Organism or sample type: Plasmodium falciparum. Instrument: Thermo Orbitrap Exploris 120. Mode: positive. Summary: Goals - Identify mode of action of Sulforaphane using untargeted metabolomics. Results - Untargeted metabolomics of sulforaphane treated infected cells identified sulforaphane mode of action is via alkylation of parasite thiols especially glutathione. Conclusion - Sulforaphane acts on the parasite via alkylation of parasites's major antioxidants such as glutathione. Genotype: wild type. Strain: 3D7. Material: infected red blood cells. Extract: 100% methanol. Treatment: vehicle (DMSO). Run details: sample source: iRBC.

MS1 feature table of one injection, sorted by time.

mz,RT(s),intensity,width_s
210.089,637,2.7e5,19
300.197,637,2.4e5,21
191.103,638,6.1e5,16
326.182,638,5.1e5,14
445.165,638,5.0e5,14
292.150,638,4.2e5,13
842.345,638,2.4e5,23
247.092,639,1.5e6,14
469.198,639,1.3e6,10
340.273,639,6.4e5,20
230.079,639,4.0e5,13
362.084,639,2.8e5,11
259.107,639,2.4e5,13
347.193,640,8.9e5,14
258.119,640,7.5e5,11
277.199,640,3.0e5,132
425.045,642,1.2e6,18
432.307,642,1.1e6,89
104.107,642,6.5e5,16
351.251,642,5.5e5,9
296.066,642,4.8e5,8
491.181,642,3.8e5,6
549.271,642,3.8e5,11
333.169,642,3.3e5,22
340.747,642,2.9e5,25
261.144,642,2.8e5,14
269.075,642,2.6e5,12
300.278,642,2.3e5,12
395.215,643,7.7e5,11
209.165,643,6.8e5,142
475.873,643,3.5e5,21
245.205,643,2.8e5,41
515.213,643,2.5e5,6
724.570,644,2.2e6,91
75.613,644,1.3e6,50
336.088,644,9.7e5,15
250.051,644,9.7e5,20
258.103,644,5.0e5,12
873.280,644,4.2e5,9
310.075,644,2.9e5,24
